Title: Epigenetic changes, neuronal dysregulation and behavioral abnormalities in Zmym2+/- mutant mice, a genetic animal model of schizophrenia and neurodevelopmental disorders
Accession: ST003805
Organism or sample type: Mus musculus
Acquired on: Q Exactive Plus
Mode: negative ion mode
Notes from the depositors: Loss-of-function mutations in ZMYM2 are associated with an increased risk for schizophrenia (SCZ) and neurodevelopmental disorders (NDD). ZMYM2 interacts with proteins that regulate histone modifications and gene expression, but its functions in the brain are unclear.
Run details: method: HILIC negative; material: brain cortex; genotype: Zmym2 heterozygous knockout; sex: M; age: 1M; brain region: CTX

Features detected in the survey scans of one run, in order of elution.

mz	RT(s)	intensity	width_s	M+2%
96.970	819	1.4e5	10	-
122.976	821	3.4e5	3	-
73.030	821	2.0e5	2	-
76.970	821	1.3e6	1	-
89.024	821	1.2e6	3	-
96.960	822	3.1e5	6	-
73.030	822	2.0e5	3	-
94.981	823	1.3e6	2	-
76.970	823	1.3e6	2	-
89.024	824	1.1e6	2	-
96.970	824	1.3e5	2	-
172.951	825	2.1e5	5	-
154.941	825	1.6e5	4	-
76.970	825	1.5e6	3	-
136.937	825	3.3e5	7	-
89.024	826	1.2e6	3	-
116.929	826	1.4e5	11	-
122.976	827	5.4e5	5	-
313.931	827	2.1e5	43	-
154.954	827	1.6e5	4	-
89.024	829	1.3e6	28	-
122.976	829	6.1e5	2	-
172.991	829	5.1e5	11	-
73.030	829	2.2e5	5	-
172.951	830	2.4e5	8	-
122.976	831	7.0e5	1	-
136.937	831	3.3e5	4	-
172.964	831	1.7e5	9	-
172.951	832	2.6e5	7	-
172.966	832	2.7e5	27	-
73.030	832	2.2e5	3	-
136.991	833	1.3e5	90	-
163.986	833	5.7e5	9	-
96.960	834	2.8e5	3	-
122.976	834	9.4e5	4	-
140.987	834	3.2e5	40	-
73.030	834	2.3e5	2	-
172.737	834	1.8e5	111	-
96.970	834	1.6e5	10	-
173.178	834	1.4e5	94	-
241.981	835	3.0e5	7	-
130.087	836	1.6e5	26	-
96.960	836	2.3e5	3	-
172.951	836	2.6e5	7	-
136.937	837	3.6e5	3	-
78.959	837	1.8e5	32	-
73.030	837	2.3e5	5	-
96.970	838	1.8e5	5	-
122.976	839	1.0e6	4	-
95.980	839	1.3e5	6	-
130.087	840	1.8e5	17	-
96.960	842	2.5e5	3	-
73.030	842	2.5e5	2	-
136.937	843	3.4e5	6	-
172.951	843	2.2e5	9	-
96.970	843	1.4e5	13	-
73.030	843	2.4e5	1	-
96.960	844	2.2e5	3	-
73.030	844	2.3e5	1	-
365.055	844	1.6e5	23	-
122.976	845	1.2e6	2	-
136.937	846	3.3e5	2	-
122.976	847	1.2e6	2	-
96.976	848	1.7e5	70	-
122.976	848	1.5e6	5	-
136.937	848	3.1e5	2	-
73.030	848	2.7e5	4	-
73.030	849	2.3e5	2	-
172.951	849	2.3e5	9	-
154.942	850	1.7e5	6	-
172.951	850	2.2e5	13	-
118.041	850	2.1e5	19	-
95.980	850	1.2e5	7	-
77.970	850	1.6e5	14	-
136.937	850	3.6e5	2	-
73.030	851	2.6e5	3	-
172.964	851	2.2e5	2	-
136.937	852	3.1e5	2	-
96.960	852	1.8e5	7	-
122.976	854	1.5e6	1	-
405.012	854	4.9e5	14	-
136.937	854	2.8e5	2	-
73.030	855	2.3e5	2	-
89.024	855	8.5e5	3	-
279.996	855	7.1e5	10	-
265.148	855	4.9e5	13	-
95.980	856	1.4e5	5	-
136.937	856	2.7e5	1	-
73.030	856	2.5e5	1	-
122.976	856	1.5e6	3	-
227.202	856	1.4e5	19	-
73.030	857	2.4e5	1	-
136.937	858	3.1e5	2	-
180.982	858	1.1e6	52	-
249.023	859	2.3e5	20	-
79.957	859	1.6e5	20	-
73.030	860	2.3e5	3	-
168.963	861	4.9e5	16	-
297.154	861	1.7e5	13	-
89.024	861	9.0e5	3	-
73.030	861	2.2e5	1	-
108.996	861	4.1e5	14	-
89.024	862	9.2e5	2	-
95.980	863	1.2e5	1	-
73.030	863	2.5e5	2	-
511.329	863	2.3e5	49	-
172.966	863	1.9e5	15	-
156.944	863	1.5e6	6	-
433.297	863	9.1e5	57	3
407.282	863	5.9e5	54	-
136.937	863	3.5e5	8	-
390.255	863	2.6e5	52	-
449.292	863	2.2e5	51	-
173.009	863	1.4e5	52	-
293.180	864	4.0e5	7	-
73.030	864	2.7e5	4	-
123.992	864	1.4e5	11	-
77.970	865	2.0e5	15	-
108.996	865	5.3e5	2	-
281.249	865	2.0e5	14	-
90.986	865	2.2e5	9	-
78.967	865	1.6e5	22	-
311.169	866	6.1e5	8	-
154.954	867	1.4e5	4	-
312.173	867	1.3e5	8	-
123.992	867	1.4e5	4	-
269.249	867	2.5e5	94	-
89.024	868	7.2e5	2	-
136.937	868	3.0e5	2	-
172.951	868	1.9e5	5	-
79.957	868	1.7e5	31	-
156.944	868	1.5e6	12	-
108.996	868	5.8e5	4	-
95.980	868	1.6e5	6	-
325.185	868	6.4e5	7	5
73.030	869	2.3e5	1	-
284.268	869	3.6e5	9	-
130.087	869	1.7e5	41	-
123.992	869	1.4e5	1	-
89.024	870	7.6e5	2	-
339.201	871	2.4e5	7	-
330.999	871	1.4e5	197	-
73.030	871	2.5e5	2	-
154.942	872	1.4e5	3	-
123.992	872	1.7e5	3	-
136.937	872	2.9e5	4	-
172.951	872	1.8e5	4	-
108.996	873	7.3e5	4	-
95.980	873	1.7e5	6	-
172.966	873	1.8e5	5	-
123.992	874	1.9e5	2	-
124.999	874	1.4e5	4	-
108.996	875	8.2e5	2	-
172.951	875	1.9e5	4	-
172.950	875	1.9e5	4	-
108.996	875	8.8e5	2	-
95.980	875	1.5e5	2	-
136.937	876	2.9e5	4	-
123.992	876	1.7e5	2	-
73.030	877	2.8e5	3	-
172.966	877	1.6e5	8	-
154.955	878	1.4e5	2	-
77.970	878	2.3e5	13	-
108.996	878	1.1e6	2	-
90.986	878	3.7e5	9	-
95.980	878	1.7e5	5	-
154.941	878	1.6e5	8	-
89.024	878	6.0e5	3	-
123.992	879	1.9e5	2	-
172.951	879	1.7e5	6	-
156.944	880	1.3e6	2	-
136.937	880	3.0e5	9	-
123.992	880	1.9e5	2	-
124.999	880	1.6e5	4	-
89.024	881	5.9e5	2	-
154.942	881	1.6e5	9	-
73.030	881	2.6e5	4	-
172.951	881	1.8e5	5	-
89.024	882	7.1e5	2	-
90.986	882	4.2e5	3	-
124.999	882	1.7e5	3	-
95.980	882	1.6e5	1	-
156.944	882	1.3e6	3	-
122.976	882	1.5e6	2	-
123.992	883	1.9e5	2	-
95.980	883	1.7e5	3	-
89.024	883	5.6e5	1	-
123.992	884	1.9e5	1	-
73.030	884	2.3e5	4	-
78.967	884	2.0e5	24	-
89.024	884	5.6e5	2	-
90.986	884	4.7e5	4	-
172.951	884	1.6e5	13	-
172.951	884	1.6e5	8	-
122.976	885	1.5e6	4	-
172.966	885	1.6e5	5	-
108.996	885	1.2e6	2	-
77.970	885	2.7e5	8	-
108.996	886	1.2e6	1	-
89.024	886	5.8e5	3	-
95.980	887	1.5e5	3	-
136.937	888	2.6e5	2	-
172.966	888	1.6e5	7	-
122.976	889	1.5e6	3	-
168.963	889	1.1e6	19	-
90.986	889	5.9e5	3	-
136.937	889	2.7e5	1	-
95.980	889	1.7e5	2	-
89.024	889	5.6e5	3	-
73.030	890	2.5e5	4	-
95.980	890	1.6e5	2	-
122.976	892	1.2e6	3	-
123.992	892	2.1e5	2	-
248.974	893	1.0e6	87	-
124.999	893	2.0e5	14	-
90.986	893	6.1e5	4	-
172.966	893	1.4e5	8	-
73.030	895	2.4e5	3	-
77.970	896	2.8e5	1	-
136.937	896	2.5e5	6	-
95.980	896	1.5e5	7	-
122.976	896	1.3e6	4	-
90.986	896	7.2e5	2	-
156.944	896	1.1e6	3	-
253.021	896	2.8e5	124	-
123.992	896	2.3e5	4	-
89.024	897	4.7e5	1	-
77.970	897	2.9e5	2	-
89.024	898	5.0e5	1	-
123.992	898	2.3e5	1	-
123.012	898	1.5e5	8	-
122.976	898	1.1e6	1	-
90.986	898	7.1e5	2	-
172.950	898	1.4e5	6	-
89.024	899	5.0e5	6	-
123.992	899	2.1e5	2	-
95.980	899	1.4e5	1	-
122.976	899	1.1e6	3	-
77.970	900	2.8e5	2	-
136.937	900	2.4e5	1	-
124.999	900	2.1e5	4	-
123.012	901	1.9e5	4	-
90.986	901	7.8e5	3	-
77.970	901	2.8e5	3	-
73.030	901	2.3e5	1	-
136.937	901	2.2e5	1	-
123.992	903	2.4e5	3	-
136.937	903	2.4e5	2	-
77.970	903	3.1e5	3	-
124.999	904	2.0e5	3	-
90.986	904	7.9e5	3	-
73.030	905	2.9e5	5	-
123.012	905	2.2e5	2	-
95.980	905	1.5e5	1	-
123.992	905	2.6e5	4	-
122.976	906	1.0e6	1	-
90.986	906	1.0e6	2	-
123.012	907	2.9e5	2	-
136.937	907	2.6e5	15	-
77.970	907	3.4e5	4	-
155.947	908	1.6e6	5	-
124.999	908	2.4e5	4	-
90.986	909	8.6e5	1	-
122.976	910	8.9e5	2	-
77.970	910	3.4e5	2	-
90.986	911	1.1e6	3	-
123.992	911	2.7e5	3	-
124.999	911	2.2e5	3	-
123.992	911	2.5e5	2	-
97.988	911	1.3e5	12	-
155.947	912	1.5e6	10	-
95.980	912	1.8e5	11	-
89.024	913	4.5e5	6	-
73.030	913	2.5e5	7	-
123.012	914	3.4e5	4	-
77.970	915	3.3e5	4	-
73.030	915	2.6e5	4	-
124.999	915	2.2e5	4	-
123.992	916	2.5e5	4	-
154.944	917	2.0e5	1	-
122.976	917	7.9e5	2	-
77.970	917	3.6e5	2	-
124.999	918	2.3e5	3	-
254.961	919	1.7e5	79	-
90.986	919	1.4e6	5	-
122.976	919	6.9e5	3	-
77.970	919	3.3e5	2	-
73.030	919	2.5e5	3	-
123.012	920	4.3e5	7	-
136.937	920	2.0e5	1	-
95.980	920	1.6e5	5	-
122.976	920	6.3e5	3	-
124.999	920	2.1e5	1	-
73.030	921	2.2e5	1	-
89.024	921	4.6e5	11	-
136.937	921	1.9e5	1	-
122.976	921	7.1e5	1	-
77.970	921	3.7e5	3	-
123.992	921	2.4e5	2	-
123.012	922	4.7e5	2	-
123.057	922	1.4e5	6	-
124.999	922	2.4e5	2	-
77.970	924	3.6e5	2	-
155.947	924	1.3e6	4	-
123.992	924	2.9e5	2	-
124.999	924	2.2e5	1	-
95.980	924	1.5e5	3	-
122.976	925	6.2e5	1	-
123.992	925	2.6e5	2	-
73.030	925	2.7e5	5	-
124.999	926	2.4e5	4	-
95.980	926	1.5e5	4	-
123.057	926	1.4e5	3	-
123.012	926	6.5e5	6	-
122.976	927	6.6e5	3	-
77.970	927	3.9e5	4	-
97.988	927	1.2e5	15	-
136.937	927	1.9e5	8	-
73.030	928	2.4e5	2	-
155.947	928	1.2e6	4	-
169.963	929	2.5e5	27	-
123.012	929	6.8e5	2	-
124.999	929	2.4e5	3	-
123.992	930	2.6e5	4	-
123.057	930	1.6e5	3	-
73.030	931	2.5e5	3	-
95.980	931	1.3e5	3	-
155.947	932	1.2e6	1	-
73.030	932	2.4e5	2	-
193.054	932	2.4e5	106	-
100.934	932	1.3e5	25	-
154.944	933	1.8e5	2	-
112.052	934	4.6e5	78	-
123.992	934	2.5e5	3	-
73.030	934	2.5e5	4	-
123.057	934	1.8e5	3	-
124.999	934	2.7e5	6	-
136.937	934	1.9e5	3	-
89.024	934	3.5e5	5	-
123.057	935	2.0e5	3	-
77.970	936	4.1e5	9	-
169.963	936	3.0e5	7	-
110.993	936	1.5e5	14	-
177.040	937	3.4e5	83	-
124.999	937	2.5e5	5	-
155.947	937	1.2e6	3	-
95.980	937	1.3e5	4	-
73.030	937	2.5e5	1	-
91.985	938	1.3e5	8	-
169.963	938	3.0e5	3	-
123.057	939	2.0e5	3	-
89.024	939	3.5e5	6	-
136.937	939	2.3e5	4	-
155.947	940	1.1e6	4	-
110.993	940	1.6e5	4	-
130.087	940	1.3e5	29	-
136.937	940	1.9e5	4	-
73.030	941	2.6e5	2	-
77.970	941	4.0e5	6	-
110.993	941	1.7e5	4	-
91.985	941	1.4e5	3	-
95.980	941	1.4e5	5	-
123.992	942	2.7e5	5	-
123.057	942	2.2e5	5	-
89.024	942	3.3e5	5	-
176.043	943	4.8e5	93	-
122.976	943	3.8e5	1	-
124.999	943	2.7e5	4	-
91.985	943	1.5e5	1	-
73.030	944	2.5e5	7	-
155.947	945	1.1e6	4	-
78.967	945	3.3e5	51	-
123.012	945	1.5e6	12	-
77.970	945	4.5e5	4	-
123.992	945	2.8e5	3	-
95.980	946	1.4e5	9	-
78.967	946	3.2e5	13	-
124.999	946	2.7e5	4	-
314.874	946	1.3e5	46	-
91.985	946	1.5e5	4	-
194.940	946	1.5e5	43	-
123.992	947	2.7e5	3	-
122.976	947	4.5e5	7	-
89.024	947	3.6e5	4	-
123.057	947	2.4e5	3	-
155.947	948	1.0e6	2	-
208.069	948	1.3e5	71	-
77.970	948	4.4e5	1	-
136.937	949	1.9e5	1	-
124.999	949	2.8e5	2	-
91.985	949	1.6e5	4	-
169.963	949	3.7e5	19	-
123.057	949	2.4e5	3	-
123.992	950	3.0e5	2	-
77.970	950	4.1e5	2	-
110.993	950	1.9e5	11	-
176.047	950	6.0e5	88	-
209.067	950	1.3e5	64	-
124.999	952	2.9e5	1	-
123.992	952	2.8e5	2	-
